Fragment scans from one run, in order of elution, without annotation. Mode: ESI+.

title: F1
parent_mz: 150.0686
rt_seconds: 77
productMz: [86.0153,105.0337,106.0342,113.0373,115.0063,123.0780,131.9988]
I: [8,100,14,10,9,8,9]

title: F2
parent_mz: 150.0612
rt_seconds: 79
productMz: [77.0326,84.9612,89.0606,93.0706,95.0485,105.0339,106.0354,118.9856,123.0742,139.0517,150.0622]
I: [7,5,6,6,7,100,7,8,6,8,53]

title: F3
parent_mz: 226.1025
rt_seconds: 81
productMz: [99.0846,100.1077,105.0325,121.0124,121.1027,127.1150,139.1246,150.9994,152.0343,161.9700,163.9588,169.0012,177.0020,188.9181,196.0181,205.0750,207.1406,212.0613]
I: [25,28,33,70,34,100,38,28,36,34,28,31,28,33,48,53,34,42]

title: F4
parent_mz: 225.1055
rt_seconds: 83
productMz: [105.0341,113.9507,123.0456,123.0896,133.0663,136.9875,141.1616,147.0437,154.0542,155.9686,156.9774,162.0593,163.0534,166.0853,179.9838,180.9501,194.0525,207.0541,207.1008,207.1375,213.9806,223.0990]
I: [64,54,59,90,56,69,44,69,100,51,54,44,67,56,51,44,51,64,74,62,62,44]

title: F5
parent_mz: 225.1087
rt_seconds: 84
productMz: [85.0663,100.1128,105.0356,107.0844,124.1242,126.0550,128.0577,136.9311,141.0876,149.0148,154.9440,157.0608,172.9442,184.9723,197.0078,203.0377,218.9594,219.0237,219.0451,225.1098]
I: [6,8,15,6,4,5,7,6,6,7,12,10,6,6,10,6,8,6,6,100]

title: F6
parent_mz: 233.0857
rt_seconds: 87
productMz: [105.0326,139.0423,144.0966,168.0609,189.0185,191.9377,194.0268,197.0081,199.0245,209.0318,215.0273,218.0725]
I: [100,17,22,24,26,25,20,24,16,19,18,64]

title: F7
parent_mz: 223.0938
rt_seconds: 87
productMz: [99.0819,105.0339,117.0766,118.9213,122.0730,124.9389,130.0676,133.9506,134.9982,136.9311,174.9836,179.0058,183.0442,207.1355,215.0273,223.0965]
I: [6,17,9,6,6,8,6,7,12,6,6,6,9,7,12,100]

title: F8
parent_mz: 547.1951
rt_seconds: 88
productMz: [149.0511,160.9899,197.0110,212.0415,233.0793,234.9821,270.9798,285.0661,287.0638,292.0788,306.8490,313.0944,334.0950,337.1047,338.1078,373.0900,399.0729,437.2573,447.9803,450.0671,481.1931,493.1576]
I: [3,3,2,3,12,2,2,2,3,2,2,2,4,100,20,3,2,2,3,4,3,2]

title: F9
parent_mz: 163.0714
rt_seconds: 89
productMz: [105.0326,117.9597,135.0419,139.0517,148.0396]
I: [100,13,8,19,12]

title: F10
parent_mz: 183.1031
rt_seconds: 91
productMz: [93.0643,95.0843,97.9678,99.0453,101.0534,123.0795,125.0645,127.0811,131.9729,137.0907,141.9562,142.9650,147.0791,150.0558,155.1046,159.9675,160.0611,160.9677,165.0889,172.9801,177.9843,183.1019]
I: [5,6,21,13,5,12,13,5,17,10,16,7,7,10,7,29,6,6,46,5,14,100]

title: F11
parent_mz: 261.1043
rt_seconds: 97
productMz: [105.0302,128.0444,131.0697,132.1014,139.0374,143.1033,152.0698,154.0377,176.9843,184.1294,196.0207,205.0687,216.1604,221.0707,233.0145,242.1764,255.9993]
I: [49,59,51,64,90,87,54,69,90,69,41,49,46,100,54,49,54]

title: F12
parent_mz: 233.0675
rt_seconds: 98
productMz: [97.0588,105.0320,147.0905,179.0029,181.0909,197.0123,200.9271,203.0124,215.0220,217.0287,218.0633,219.0601,228.0543]
I: [21,95,29,26,43,63,29,49,100,30,38,21,32]

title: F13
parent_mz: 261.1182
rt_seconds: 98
productMz: [85.0453,97.0288,105.0267,109.0653,139.0398,152.1098,159.0913,160.9898,167.1068,173.1344,183.1399,199.0296,201.0287,204.1187,205.0076,214.9211,220.0630,230.0499,234.9496,244.0676,244.0990,245.0762]
I: [44,63,61,51,54,100,71,49,61,44,44,56,54,63,56,63,49,95,66,61,76,66]

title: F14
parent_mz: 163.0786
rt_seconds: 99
productMz: [95.0483,100.9945,105.0141,105.0339,106.0201,107.0867,118.9429,122.0646,135.0899,136.9325,137.0545,139.0591,144.1374,149.0457,151.0391,163.0747]
I: [6,4,6,42,4,3,6,3,6,5,6,9,3,4,6,100]

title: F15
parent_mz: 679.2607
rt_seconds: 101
productMz: [205.0902,282.0806,311.8050,331.0798,337.1064,338.1089,339.1120,362.1169,365.0429,365.1351,366.1396,367.1393,414.1588,421.1370,448.1024,451.1266,454.1244,454.9729,498.0335,503.0235,534.0550,596.0587]
I: [1,2,2,1,53,9,1,2,1,100,20,4,1,2,1,1,1,1,1,1,1,1]

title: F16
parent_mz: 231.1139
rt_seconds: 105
productMz: [105.0336,114.0637,116.0626,130.0580,138.9687,143.0714,144.0466,156.0859,156.1086,158.0188,158.0969,159.0959,160.9861,168.0762,178.9992,181.0482,188.0612,214.0857,215.0290,215.0912,220.0571,231.1145]
I: [27,14,14,29,18,68,13,18,14,15,100,13,19,31,25,17,12,32,28,21,15,80]

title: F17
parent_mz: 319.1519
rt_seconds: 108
productMz: [84.0426,150.0627,151.0664,161.0590,197.0240,231.0772,235.8676,240.0996,242.0926,257.1059,259.1233,259.1744,277.1310,278.1443,284.1161,288.1135,290.0611,292.9153,302.1193,303.1263,317.1571,319.1498]
I: [8,13,7,8,11,34,7,7,8,14,8,8,88,14,8,7,8,9,36,16,10,100]

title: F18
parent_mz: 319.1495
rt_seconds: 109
productMz: [126.0681,149.0570,150.0569,151.0636,161.0602,165.0541,197.0118,202.0331,203.0801,204.0340,220.1838,229.1049,231.0746,233.1408,239.0408,259.1216,273.9820,277.1279,278.1210,302.1287,317.1535,319.1525]
I: [8,15,34,7,17,8,7,7,8,7,7,8,9,13,7,16,7,53,6,10,11,100]

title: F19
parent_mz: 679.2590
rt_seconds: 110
productMz: [223.0265,262.0166,289.0182,337.1039,337.1630,338.0712,338.1056,340.1111,351.7728,353.1212,365.1364,366.1435,367.1439,380.0253,391.0247,391.0825,423.0626,451.1250,494.0255,506.0836,594.1988,676.5717]
I: [2,2,2,49,2,2,8,2,2,3,100,26,3,2,2,5,2,2,2,2,2,3]

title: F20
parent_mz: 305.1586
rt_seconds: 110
productMz: [90.0532,105.0304,122.0357,137.0292,137.0589,141.1226,144.0918,161.0575,167.0869,169.0721,185.0097,197.0111,197.0587,203.0416,214.9653,230.0570,239.1154,269.9854,273.1065,284.1292,295.0790,305.1576]
I: [3,2,4,3,48,3,3,3,3,3,3,3,3,4,4,3,3,3,4,3,4,100]

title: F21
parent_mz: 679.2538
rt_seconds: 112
productMz: [177.0512,233.0585,337.1049,338.1090,339.1044,348.0618,351.1060,365.0580,365.1367,366.1432,367.1366,383.2846,386.1047,411.0668,412.0562,437.1172,505.1979,553.0981,608.6092,628.5369,635.5005,638.6320]
I: [2,3,62,12,3,2,2,2,100,17,4,2,2,3,2,3,3,2,3,2,2,2]

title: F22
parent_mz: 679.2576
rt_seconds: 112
productMz: [127.0815,144.9616,165.0682,284.1534,300.1314,315.1276,333.1577,334.1038,337.0426,337.1042,338.1106,339.0826,340.1795,345.7112,365.1357,366.0879,366.1423,367.1398,399.0123,426.1753,522.0291,543.1324]
I: [2,2,2,1,2,3,2,3,2,70,18,1,2,2,100,2,26,6,1,2,1,2]

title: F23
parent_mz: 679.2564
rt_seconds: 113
productMz: [181.0693,215.0657,243.0993,279.1221,293.9304,330.0783,334.0904,337.0616,337.1060,338.1087,345.9981,358.0586,365.0796,365.1374,366.1370,367.1407,384.4330,418.6690,502.1107,520.1196,533.1126,567.8784]
I: [2,2,2,2,2,2,2,3,71,18,2,2,2,100,23,3,2,2,2,2,2,2]

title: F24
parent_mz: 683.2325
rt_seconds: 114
productMz: [154.9454,182.0578,193.0873,294.1048,337.1061,338.1096,339.1088,340.2242,350.0681,363.8228,365.1375,366.0769,366.1399,367.1470,438.1308,455.1260,492.5354,522.6588,524.3629,535.1355,637.5297,645.9874]
I: [5,4,5,4,92,38,13,4,4,4,100,8,93,9,6,5,4,5,5,4,5,6]

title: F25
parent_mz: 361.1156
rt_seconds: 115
productMz: [87.0439,89.0599,105.0316,131.0662,132.1049,160.0536,163.0755,164.0792,171.0683,181.0489,182.0572,185.0811,199.0611,258.0743,269.1402,279.1223,294.0775,296.1009,298.1091,303.0510,307.1818,325.0858]
I: [6,5,6,4,5,6,89,5,5,100,12,8,9,5,4,4,4,5,5,4,4,6]

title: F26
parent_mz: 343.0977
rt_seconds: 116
productMz: [105.0340,112.0970,115.0804,149.0611,151.0413,163.0755,164.0804,168.0653,181.0502,195.1550,197.0174,200.1136,201.1253,221.0486,221.0908,241.0354,256.0901,276.0753,293.1436,305.1568,326.1769,327.2443]
I: [38,4,2,5,2,100,9,4,20,2,2,3,3,3,5,3,4,3,2,4,2,3]

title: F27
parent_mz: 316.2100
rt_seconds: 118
productMz: [84.0780,102.0914,105.0341,123.1163,149.0594,150.0639,316.2127]
I: [1,7,6,1,100,14,13]

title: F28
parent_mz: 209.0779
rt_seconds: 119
productMz: [105.0332,125.9848,133.0989,134.0604,143.0153,149.0570,152.0831,163.0692,168.0709,181.9882,185.1660,186.9569,191.1550,192.0687,192.9266,193.0868,201.1007,204.0607,205.0109,209.0803]
I: [11,6,5,6,7,12,4,6,4,6,5,6,5,5,5,5,5,5,5,100]

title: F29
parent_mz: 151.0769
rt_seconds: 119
productMz: [95.0479,106.0361,107.0383,122.0218,123.0820,124.0845,127.0480,128.0187,151.0745]
I: [14,80,16,20,47,18,19,39,100]

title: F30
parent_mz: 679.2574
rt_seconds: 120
productMz: [116.0711,186.0831,195.0654,207.9884,208.0361,241.1582,271.0909,326.0524,337.1056,338.1121,339.1133,354.9745,362.0806,365.0149,365.1356,366.0741,366.1370,367.1374,368.1263,386.0499,461.3431,501.1445]
I: [2,2,2,2,2,3,2,2,65,14,3,2,2,3,100,2,22,5,2,2,2,2]

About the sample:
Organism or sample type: Homo sapiens
Instrument: maXis
Sample: material: feces
Title: Danone fermentation study
Accession: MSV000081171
